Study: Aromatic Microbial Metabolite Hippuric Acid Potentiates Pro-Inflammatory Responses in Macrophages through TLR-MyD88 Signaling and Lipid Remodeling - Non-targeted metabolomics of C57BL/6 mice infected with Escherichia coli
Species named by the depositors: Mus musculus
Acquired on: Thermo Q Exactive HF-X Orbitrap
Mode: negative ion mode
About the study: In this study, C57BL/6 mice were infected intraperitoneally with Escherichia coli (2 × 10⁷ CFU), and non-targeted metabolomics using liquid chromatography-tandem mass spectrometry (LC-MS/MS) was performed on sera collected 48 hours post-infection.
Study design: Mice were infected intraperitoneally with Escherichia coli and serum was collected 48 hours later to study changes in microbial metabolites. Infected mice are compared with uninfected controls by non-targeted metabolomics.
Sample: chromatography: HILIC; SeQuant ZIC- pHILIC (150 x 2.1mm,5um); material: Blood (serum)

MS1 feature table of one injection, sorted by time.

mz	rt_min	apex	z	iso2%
316.9033	9.46	3.0e5	-	-
256.9368	9.46	1.1e5	-	-
212.0063	9.46	1.1e5	-	-
101.0607	9.48	4.7e6	-	-
172.9578	9.48	4.4e6	-	-
440.8720	9.50	1.4e5	-	-
108.0423	9.51	3.6e6	-	-
166.0542	9.51	2.9e6	-	-
76.9700	9.51	1.0e6	-	-
156.9459	9.51	4.3e5	-	-
289.9934	9.51	2.2e5	-	-
77.0284	9.51	1.9e5	-	-
239.0739	9.51	1.5e5	-	-
356.9077	9.51	1.1e5	-	-
283.0071	9.51	1.1e5	-	-
172.9578	9.53	5.2e6	-	-
282.0075	9.53	1.3e6	-	-
359.9850	9.53	1.7e5	-	-
518.8495	9.53	1.1e5	-	-
138.0195	9.55	5.0e6	-	-
115.0764	9.55	4.9e6	-	-
154.9473	9.57	7.7e5	-	-
337.8980	9.57	3.1e5	-	-
143.1076	9.59	5.1e6	-	-
174.9565	9.59	2.4e6	-	-
103.0036	9.59	1.7e5	-	-
92.0475	9.61	1.9e6	-	-
119.0300	9.61	1.5e5	-	-
137.0365	9.61	1.4e5	-	-
73.0295	9.63	2.6e6	-	-
311.0059	9.63	1.0e6	1	7
136.0372	9.63	1.0e6	-	-
388.9834	9.63	5.9e5	-	-
210.9709	9.63	4.1e5	-	-
139.0448	9.63	2.3e5	-	-
212.9664	9.63	1.7e5	-	-
466.9605	9.63	1.1e5	-	-
117.0192	9.65	8.9e5	-	-
159.0225	9.65	6.1e5	-	-
119.0170	9.65	3.0e5	-	-
297.0705	9.65	1.8e5	-	-
199.0151	9.65	1.7e5	-	-
331.0085	9.65	1.5e5	-	-
210.9316	9.65	1.5e5	-	-
156.9460	9.67	4.3e5	-	-
136.0435	9.67	2.0e5	-	-
288.9483	9.67	1.2e5	-	-
157.1233	9.70	5.1e6	-	-
129.0920	9.70	2.6e6	-	-
92.0475	9.70	1.6e6	-	-
93.0013	9.70	8.3e5	-	-
101.0607	9.72	4.9e6	-	-
134.9731	9.72	2.4e5	-	-
358.8803	9.72	2.0e5	-	-
178.9031	9.72	1.0e5	-	-
84.0091	9.74	2.2e6	-	-
195.9057	9.74	1.4e6	-	-
336.8984	9.74	1.3e6	-	-
232.9247	9.74	1.3e6	-	-
92.0475	9.74	1.1e6	-	-
76.9700	9.74	9.5e5	-	-
414.8758	9.74	3.9e5	-	-
90.9335	9.74	2.1e5	-	-
395.8686	9.74	1.6e5	-	-
413.8795	9.74	1.0e5	-	-
156.9549	9.74	9.6e4	-	-
143.1077	9.76	4.9e6	-	-
95.9801	9.76	9.0e5	-	-
196.9385	9.76	3.1e5	-	-
298.9134	9.76	2.5e5	-	-
338.8955	9.76	1.8e5	-	-
220.9363	9.76	1.1e5	-	-
351.8603	9.78	1.5e5	-	-
162.9600	9.78	1.2e5	-	-
436.8576	9.78	9.9e4	-	-
274.9161	9.78	9.4e4	-	-
129.0921	9.80	2.7e6	-	-
154.9473	9.80	1.3e6	-	-
370.8688	9.80	2.8e5	1	22
168.9108	9.80	1.6e5	-	-
473.8464	9.80	1.2e5	-	-
398.8622	9.80	9.6e4	-	-
155.9469	9.80	9.4e4	-	-
76.9700	9.82	8.4e5	-	-
292.8915	9.82	5.2e5	-	-
474.8426	9.82	4.2e5	1	22
335.9020	9.82	3.4e5	-	-
134.9233	9.82	1.4e5	-	-
272.8833	9.84	2.6e6	-	-
195.9057	9.84	1.8e6	-	-
208.9346	9.84	3.2e5	-	-
330.9112	9.84	1.4e5	-	-
311.9017	9.84	1.3e5	-	-
415.8755	9.84	1.2e5	-	-
122.9675	9.84	1.1e5	-	-
293.8911	9.84	1.1e5	-	-
232.9247	9.86	1.6e6	-	-
173.9574	9.86	8.1e5	1	-
310.9021	9.86	6.8e5	-	-
396.8650	9.86	6.0e5	1	-
350.8605	9.86	5.8e5	-	-
192.9113	9.86	5.5e5	-	-
90.9713	9.86	2.9e5	-	-
144.9753	9.86	2.1e5	-	-
196.9025	9.86	2.0e5	-	-
235.9535	9.86	1.5e5	-	-
406.9023	9.86	1.4e5	-	-
118.9268	9.86	1.2e5	-	-
101.0607	9.87	4.7e6	-	-
237.1245	9.87	1.5e6	-	-
273.8831	9.87	4.6e5	-	-
411.0898	9.87	2.2e5	-	-
233.9243	9.87	2.0e5	-	-
312.8999	9.87	1.5e5	-	-
206.0468	9.87	1.1e5	-	-
116.9285	9.89	5.3e6	-	-
234.9137	9.89	6.4e5	-	-
269.0127	9.89	6.0e5	-	-
117.9286	9.89	5.7e5	-	-
246.0274	9.89	2.6e5	-	-
114.9340	9.89	1.9e5	-	-
124.0194	9.89	1.5e5	-	-
196.9046	9.89	1.4e5	-	-
174.9566	9.91	3.1e6	-	-
78.9590	9.91	1.1e6	-	-
196.8947	9.91	5.9e5	-	-
234.9236	9.91	5.3e5	-	-
249.0265	9.91	4.7e5	-	-
257.9573	9.91	1.9e5	-	-
274.8804	9.91	1.8e5	-	-
428.8379	9.91	1.7e5	-	-
196.9099	9.91	1.4e5	-	-
259.9526	9.91	9.8e4	-	-
274.9064	9.91	9.3e4	-	-
252.9243	9.93	4.0e6	-	-
234.9137	9.93	2.8e6	-	-
312.8911	9.93	1.9e6	-	-
330.9016	9.93	1.7e6	1	-
348.9121	9.93	7.0e5	-	-
390.8684	9.93	4.8e5	-	-
408.8789	9.93	4.3e5	-	-
253.9238	9.93	3.5e5	-	-
294.8803	9.93	3.4e5	-	-
426.8892	9.93	3.3e5	-	-
338.8873	9.93	2.9e5	-	-
372.8577	9.93	2.8e5	-	-
238.9183	9.93	2.7e5	-	-
235.9132	9.93	2.7e5	-	-
175.9464	9.93	2.6e5	-	-
356.8979	9.93	2.2e5	-	-
270.9348	9.93	2.0e5	-	-
196.9287	9.93	1.9e5	-	-
294.9154	9.93	1.6e5	-	-
260.9099	9.93	1.5e5	-	-
236.9102	9.93	1.2e5	-	-
314.8801	9.95	3.3e6	-	-
176.9355	9.95	2.6e6	-	-
274.8722	9.95	2.3e6	-	-
296.8692	9.95	6.4e5	-	-
352.8495	9.95	5.8e5	-	-
314.8892	9.95	4.3e5	-	-
275.8721	9.95	3.4e5	-	-
356.8615	9.95	3.4e5	-	-
345.0076	9.95	3.2e5	-	-
255.9128	9.95	3.0e5	-	-
178.9515	9.95	2.5e5	-	-
133.0140	9.95	1.4e5	-	-
156.9362	9.95	1.0e5	-	-
143.1076	9.97	5.2e6	-	-
219.1754	9.97	4.7e6	-	-
236.9027	9.97	2.1e6	-	-
197.8947	9.97	1.4e6	1	-
394.8464	9.97	1.1e6	-	-
354.8385	9.97	9.1e5	-	-
474.8126	9.97	7.7e5	-	-
352.8904	9.97	4.0e5	-	-
432.8565	9.97	3.8e5	-	-
208.0978	9.97	1.1e5	-	-
93.0345	9.99	5.0e6	-	-
87.0451	9.99	3.6e6	-	-
129.0920	9.99	2.6e6	-	-
178.8841	9.99	1.2e6	-	-
198.8931	9.99	5.0e5	-	-
105.9358	9.99	1.6e5	-	-
232.9023	9.99	1.2e5	-	-
101.0607	10.01	5.3e6	-	-
75.0087	10.01	7.5e5	-	-
236.1737	10.01	1.8e5	-	-
179.8844	10.01	1.1e5	-	-
91.0221	10.02	5.1e6	1	-
176.9418	10.02	3.8e5	-	-
634.7461	10.04	5.5e5	-	-
96.6920	10.04	4.6e5	-	-
732.7237	10.04	3.8e5	-	-
223.0283	10.04	1.8e5	-	-
176.9163	10.04	1.7e5	-	-
136.9493	10.04	1.2e5	-	-
416.8427	10.06	5.6e5	-	-
397.8897	10.06	2.4e5	-	-
488.8774	10.08	2.0e6	-	-
398.8861	10.08	1.1e6	-	-
496.8632	10.08	4.5e5	-	-
97.2482	10.08	4.2e5	-	-
73.2317	10.08	4.1e5	-	-
73.2324	10.08	3.6e5	-	-
782.8089	10.08	3.1e5	-	-
392.9046	10.08	2.1e5	-	-
180.9519	10.08	2.1e5	-	-
276.8611	10.08	1.9e5	-	-
195.7413	10.08	1.7e5	-	-
116.0716	10.08	1.7e5	-	-
119.0348	10.08	1.4e5	-	-
158.9252	10.10	3.7e6	-	-
586.8547	10.10	7.8e5	-	-
684.8315	10.10	4.2e5	-	-
194.1563	10.10	2.1e5	-	-
140.9765	10.10	1.8e5	-	-
113.0607	10.10	1.7e5	-	-
152.9270	10.10	1.6e5	-	-
468.8873	10.10	1.5e5	-	-
269.2487	10.10	1.2e5	-	-
193.0869	10.10	1.2e5	-	-
96.9712	10.12	3.6e6	-	-
96.9715	10.12	2.9e6	-	-
96.9619	10.12	1.6e6	-	-
96.9723	10.12	1.2e6	-	-
96.9736	10.12	7.8e5	-	-
96.9728	10.12	6.9e5	-	-
96.9787	10.12	6.1e5	-	-
308.0574	10.12	5.4e5	-	-
86.9746	10.12	3.6e5	-	-
194.9349	10.12	2.0e5	-	-
78.9628	10.12	1.8e5	-	-
330.8793	10.12	1.6e5	-	-
300.9090	10.12	1.6e5	-	-
132.9462	10.12	1.5e5	-	-
612.8045	10.12	1.2e5	-	-
202.9323	10.14	3.0e5	-	-
618.7859	10.14	1.6e5	-	-
163.0615	10.14	1.2e5	-	-
316.8689	10.16	1.4e6	-	-
96.9773	10.16	1.1e6	-	-
416.8504	10.16	6.2e5	-	-
96.9636	10.16	6.1e5	-	-
513.8223	10.16	5.4e5	-	-
96.9650	10.16	5.4e5	-	-
514.8282	10.16	3.5e5	-	-
96.9823	10.16	2.9e5	-	-
78.9647	10.16	2.9e5	-	-
96.9847	10.16	2.3e5	-	-
103.7128	10.16	1.9e5	-	-
84.0090	10.17	2.3e6	-	-
298.8584	10.17	5.9e5	-	-
294.8716	10.17	1.8e5	-	-
806.7545	10.17	9.7e4	-	-
194.9005	10.19	5.6e5	-	-
85.9996	10.19	1.6e5	-	-
610.8003	10.21	2.4e6	-	-
415.8451	10.21	8.3e5	-	-
510.8591	10.21	3.2e5	-	-
538.8194	10.21	2.0e5	-	-
115.0763	10.23	5.3e6	-	-
93.0345	10.23	5.2e6	-	-
101.0606	10.23	5.2e6	-	-
87.0451	10.23	3.8e6	-	-
436.8279	10.23	6.7e5	-	-
652.7570	10.23	6.0e5	1	-
554.7792	10.23	4.9e5	1	-
514.8186	10.23	1.4e5	-	-
123.9019	10.23	1.2e5	-	-
428.8473	10.23	1.2e5	-	-
406.0343	10.23	9.9e4	-	-
394.8558	10.25	5.0e5	-	-
456.8025	10.25	1.6e5	-	-
105.9698	10.25	1.2e5	-	-
534.8052	10.27	4.6e5	-	-
198.9178	10.27	3.5e5	-	-
446.8201	10.27	2.1e5	-	-
535.7870	10.27	1.3e5	-	-
115.0035	10.27	1.1e5	-	-
156.9459	10.29	1.8e6	-	-
314.9054	10.29	1.5e6	-	-
412.8702	10.29	3.7e5	-	-
447.8177	10.29	1.5e5	-	-
133.0141	10.29	1.4e5	-	-
448.8154	10.29	1.2e5	-	-
412.8823	10.31	1.2e6	-	-
632.7822	10.31	2.3e5	-	-
492.8330	10.31	1.5e5	-	-
121.0294	10.33	4.5e6	-	-
84.0090	10.33	2.4e6	-	-
135.9709	10.33	1.6e5	-	-
135.9449	10.34	1.5e5	-	-
73.0294	10.36	2.5e6	-	-
216.9284	10.36	2.0e6	-	-
432.8564	10.36	4.5e5	-	-
572.7898	10.36	2.1e5	-	-
378.8865	10.36	1.3e5	-	-
434.8048	10.36	1.2e5	-	-
492.8235	10.36	1.0e5	-	-
129.0920	10.38	2.6e6	-	-
232.9024	10.38	1.7e5	-	-
458.8531	10.38	1.6e5	-	-
474.8127	10.40	5.3e5	1	9
334.8796	10.42	5.1e6	1	-
454.8386	10.42	3.1e5	-	-
496.7947	10.42	1.1e5	-	-
363.0253	10.42	1.0e5	-	-
251.1653	10.44	1.1e5	-	-
376.8357	10.46	2.3e5	-	-
152.9861	10.46	1.9e5	-	-
360.8760	10.46	1.6e5	-	-
93.0345	10.48	5.3e6	-	-
115.0763	10.48	4.7e6	-	-
87.0451	10.48	3.6e6	-	-
93.0013	10.48	8.5e5	-	-
128.0352	10.48	1.6e5	-	-
532.8413	10.48	1.4e5	-	-
355.8385	10.48	1.3e5	-	-
534.7796	10.48	1.0e5	-	-
297.1529	10.48	9.7e4	-	-
200.9433	10.48	9.7e4	-	-
73.0295	10.50	2.5e6	-	-
236.9027	10.50	2.0e6	-	-
352.8901	10.50	4.2e5	-	-
356.8616	10.50	4.1e5	-	-
336.8766	10.50	1.9e5	-	-
174.9470	10.51	2.3e6	-	-
394.8463	10.53	1.1e6	1	-
255.9128	10.53	3.0e5	-	-
454.8132	10.53	1.7e5	-	-
518.8196	10.53	1.1e5	-	-
436.8026	10.55	2.0e5	-	-
96.9770	10.57	3.7e5	-	-
434.8642	10.57	1.9e5	-	-
280.9096	10.57	1.4e5	-	-
438.8534	10.57	1.1e5	-	-
348.8430	10.57	1.1e5	-	-
237.9022	10.57	9.3e4	-	-
84.0091	10.59	2.3e6	-	-
116.9284	10.59	1.6e6	-	-
336.8878	10.59	2.7e5	-	-
143.9155	10.59	2.6e5	-	-
325.1842	10.59	2.4e5	-	-
414.8055	10.59	1.3e5	-	-
157.1233	10.61	5.2e6	-	-
236.9027	10.61	2.1e6	-	-
354.8386	10.61	6.3e5	-	-
296.8694	10.61	6.3e5	-	-
256.9102	10.61	1.8e5	-	-
410.8680	10.61	1.5e5	-	-
412.8573	10.61	1.1e5	-	-
314.8802	10.63	2.7e6	-	-
392.8576	10.63	3.3e5	-	-
315.8795	10.63	3.1e5	-	-
175.9464	10.63	1.7e5	-	-
256.9175	10.63	1.4e5	-	-
476.8203	10.63	1.2e5	-	-
416.8285	10.63	1.1e5	-	-
375.8463	10.63	1.0e5	-	-
278.9205	10.63	9.7e4	-	-
434.8136	10.65	1.5e5	-	-
216.9159	10.65	1.0e5	-	-
96.9604	10.67	1.2e6	-	-
76.9700	10.67	4.7e5	-	-
118.9514	10.67	2.6e5	-	-
358.8871	10.67	2.0e5	-	-
316.8767	10.67	1.6e5	-	-
334.8391	10.67	1.3e5	-	-
93.0345	10.68	5.3e6	-	-
157.1233	10.68	5.1e6	-	-
84.0091	10.68	2.4e6	-	-
332.8907	10.68	3.1e5	-	-
250.8562	10.68	1.1e5	-	-
138.0196	10.70	5.3e6	-	-
143.1076	10.70	4.8e6	-	-
115.0763	10.70	4.6e6	-	-
121.0294	10.70	4.0e6	-	-
174.9470	10.70	3.8e6	-	-
87.0451	10.70	3.4e6	-	-
116.9285	10.70	2.5e6	-	-
374.8468	10.70	5.6e5	-	-
276.8951	10.70	2.1e5	-	-
238.9104	10.70	1.1e5	-	-
296.8201	10.70	1.0e5	-	-
340.8763	10.70	9.6e4	-	-
274.8723	10.72	2.9e6	-	-
275.8721	10.72	4.8e5	-	-
239.1401	10.72	2.1e5	-	-
272.8780	10.72	1.5e5	-	-
430.8269	10.72	1.4e5	-	-
396.8538	10.72	9.9e4	-	-
352.8496	10.74	7.6e5	1	7
149.0091	10.74	1.5e5	-	-
147.0298	10.74	1.2e5	-	-
178.9515	10.74	1.2e5	-	-
294.9060	10.74	1.0e5	-	-
157.1233	10.76	5.1e6	-	-
170.9969	10.76	5.9e5	-	-
136.9495	10.76	1.6e5	-	-
